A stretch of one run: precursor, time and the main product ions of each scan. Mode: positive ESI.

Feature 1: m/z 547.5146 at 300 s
strong (>30%): 547.514
medium (5-30%): 123.117 195.038 210.186 253.087 427.006 487.026 530.489
weak (<5%): 59.063 166.091

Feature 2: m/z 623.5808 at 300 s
strong (>30%): 352.219 547.525 606.442 623.580
medium (5-30%): 59.062 195.032 210.186 337.271 351.203 371.047 371.061 547.558
weak (<5%): 59.075 286.245 286.261 351.221

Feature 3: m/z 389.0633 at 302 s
strong (>30%): 195.035
medium (5-30%): 116.969 371.052 389.066
weak (<5%): 134.978 152.989 329.005

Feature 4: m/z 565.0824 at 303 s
strong (>30%): 371.054
medium (5-30%): 195.037 329.006 565.088
weak (<5%): 116.967 268.948 310.998 353.043

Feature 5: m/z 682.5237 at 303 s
strong (>30%): 383.244 493.389 682.520
medium (5-30%): 409.259 467.371 507.402
weak (<5%): 155.109 239.241 520.468 520.494

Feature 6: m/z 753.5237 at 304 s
strong (>30%): 753.524
medium (5-30%): 184.074 517.469
weak (<5%): 59.064 185.081 517.440 559.497 630.456 685.258 751.091 751.149

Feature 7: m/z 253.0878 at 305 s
strong (>30%): 59.063 116.968 195.036
medium (5-30%): 253.090
weak (<5%): 88.937 114.953 134.978 152.988

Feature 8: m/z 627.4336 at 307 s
strong (>30%): 627.438
medium (5-30%): 104.110 195.038 590.453
weak (<5%): 86.098 407.346 415.238 425.416 587.335 590.374 597.882 597.909

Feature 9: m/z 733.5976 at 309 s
strong (>30%): 184.074 675.540
medium (5-30%): 733.597
weak (<5%): 716.529

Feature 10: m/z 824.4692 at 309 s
strong (>30%): 630.446
medium (5-30%): 571.377 765.435 824.467
weak (<5%): 184.069 641.457 701.282 744.569 764.440 765.477

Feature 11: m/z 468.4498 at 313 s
strong (>30%): 59.063 283.176 451.367 468.456
medium (5-30%): 89.063 133.085 394.376 451.447
weak (<5%): 109.104 137.142 177.112 195.027 239.150 438.235

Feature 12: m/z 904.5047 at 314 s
strong (>30%): 904.507
medium (5-30%): 519.482 520.487 625.519 626.517 627.514 697.521 719.510 844.483 887.366
weak (<5%): 149.128 207.993 208.005 447.415 516.466 519.460 521.477 572.159 604.520 624.479 624.508 625.468 640.495 710.492 728.548 728.572 756.441 769.307 816.499 824.666 842.428 844.440 844.513 887.546

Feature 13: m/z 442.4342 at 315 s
strong (>30%): 59.064 442.441
medium (5-30%): 425.377
weak (<5%): 425.332

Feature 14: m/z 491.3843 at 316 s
strong (>30%): 59.063 491.384
medium (5-30%): 165.094

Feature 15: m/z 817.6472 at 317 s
strong (>30%): 817.652
medium (5-30%): 519.490 628.474 698.413 720.536 757.474
weak (<5%): 59.068 184.076 185.081 195.032 219.178 385.274 386.271 461.789 521.271 523.459 664.466 720.574 759.568

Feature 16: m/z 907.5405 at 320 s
strong (>30%): 519.486 713.517
medium (5-30%): 195.036 371.054 389.063 907.536

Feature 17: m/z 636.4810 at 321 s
strong (>30%): 365.232 619.448 636.482
medium (5-30%): 291.192 495.453
weak (<5%): 184.077 337.212 618.010 619.415 626.926

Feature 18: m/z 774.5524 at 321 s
strong (>30%): 774.559
medium (5-30%): 184.072 715.493 716.514
weak (<5%): 338.273 340.285 519.470 531.483 542.408 576.558 589.509 589.548 591.501 624.506 667.438 716.578 726.495 756.628 757.500 772.126

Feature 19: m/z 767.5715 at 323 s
strong (>30%): 531.485
medium (5-30%): 184.072 458.403 522.355 573.501 578.441 626.518 705.468 706.474 707.562 709.555 749.524 750.552
weak (<5%): 164.008 185.078 237.083 293.209 354.280 439.333 440.344 521.346 573.542 586.538 606.481 608.510 625.509 644.535 708.491 724.473 750.501 765.118

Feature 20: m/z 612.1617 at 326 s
strong (>30%): 281.050 297.083 355.069 595.130 612.157
medium (5-30%): 207.034 223.063 267.000 299.060 371.090 373.090
weak (<5%): 457.014

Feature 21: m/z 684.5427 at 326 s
strong (>30%): 495.404 684.543
medium (5-30%): 383.242 411.286 429.086 467.370
weak (<5%): 67.057 95.092 155.109 165.094 229.142 293.211 340.364 341.018 411.265 624.345

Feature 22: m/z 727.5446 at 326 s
strong (>30%): 533.500
medium (5-30%): 184.073 532.489 544.437 668.433
weak (<5%): 460.415 543.437

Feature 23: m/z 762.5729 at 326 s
strong (>30%): 704.520
medium (5-30%): 184.073 577.509
weak (<5%): 575.497 576.502

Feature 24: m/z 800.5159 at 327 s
strong (>30%): 800.513
medium (5-30%): 617.449 741.442 742.533
weak (<5%): 146.981 184.071 411.052 412.056 450.294 475.986 589.469 595.457 713.434

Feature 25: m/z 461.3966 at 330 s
strong (>30%): 195.035 429.369 461.393
medium (5-30%): 137.099 165.088 177.092 275.201 354.973 356.956 387.362 443.383
weak (<5%): 59.062 71.089 97.098

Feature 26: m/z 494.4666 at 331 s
strong (>30%): 59.065 494.471
medium (5-30%): 195.030 308.107 339.282

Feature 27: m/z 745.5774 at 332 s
strong (>30%): 184.074 745.575
medium (5-30%): 411.279 412.280 468.385 496.412 604.508 727.539
weak (<5%): 337.263 340.302 386.271 388.266 412.304 548.515 559.502 560.489 586.535 727.574

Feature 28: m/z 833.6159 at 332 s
strong (>30%): 648.502 833.626
medium (5-30%): 207.999 626.524 746.477 753.514 775.578
weak (<5%): 59.064 119.085 184.074 208.998 599.516 647.503 666.510 693.532 767.451 798.609 798.669

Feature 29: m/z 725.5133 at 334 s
strong (>30%): 531.486
medium (5-30%): 458.397 725.516

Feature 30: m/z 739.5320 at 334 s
strong (>30%): 545.499 739.522
medium (5-30%): 730.529 731.539
weak (<5%): 184.070 472.413 531.482 598.472 598.490 731.512

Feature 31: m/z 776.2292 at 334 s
strong (>30%): 355.069 371.100 776.229
medium (5-30%): 223.062 266.999 281.050 297.082 341.018 429.086 445.116 503.108 730.535 741.190
weak (<5%): 147.065 149.046 184.074 207.032 221.086 225.042 285.006 299.061 315.090 359.026 389.110 415.033 519.136 519.159 725.148

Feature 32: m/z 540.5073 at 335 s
strong (>30%): 59.063 327.203 523.411
medium (5-30%): 133.088 133.095 160.936 252.258 523.429

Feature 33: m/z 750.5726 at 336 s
strong (>30%): 692.522 750.562
medium (5-30%): 184.074 330.281

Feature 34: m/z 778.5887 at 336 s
strong (>30%): 778.589
medium (5-30%): 184.073 355.073 357.065 371.101
weak (<5%): 223.064 266.999 268.993 281.050 282.050 283.049 297.083 299.068 341.016 342.017 343.015 356.071 361.036 372.103 373.099 429.087 430.103 431.085 445.123 446.121 447.117 503.111 504.108 505.105 521.142 637.515 720.572 730.533 743.183 743.204 776.085

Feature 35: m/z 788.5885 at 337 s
strong (>30%): 603.524 730.537
medium (5-30%): 184.073 601.514 602.523

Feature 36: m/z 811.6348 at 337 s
strong (>30%): 626.520
medium (5-30%): 339.288 625.518
weak (<5%): 340.292

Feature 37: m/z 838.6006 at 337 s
strong (>30%): 653.539 780.551
medium (5-30%): 184.073 649.522 838.608
weak (<5%): 652.537

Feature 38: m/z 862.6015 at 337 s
strong (>30%): 804.551
medium (5-30%): 184.073 677.539 862.598
weak (<5%): 676.542

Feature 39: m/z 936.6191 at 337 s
strong (>30%): 878.569
medium (5-30%): 184.074 742.549 892.437 892.473 936.606
weak (<5%): 385.277 752.530 876.485 878.499

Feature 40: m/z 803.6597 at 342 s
strong (>30%): 184.073 219.174 620.469 744.462 803.656
medium (5-30%): 220.178 221.180 509.487 527.499 619.462 757.549 786.531
weak (<5%): 146.981 185.075 598.479 706.576 730.531 743.468 752.514 756.537 758.554 800.982

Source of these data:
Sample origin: Mus musculus
Sample: material: Sciatic Nerve; genotype: db/db diabetic; health: diabetic; method: positive ion mode
Dataset: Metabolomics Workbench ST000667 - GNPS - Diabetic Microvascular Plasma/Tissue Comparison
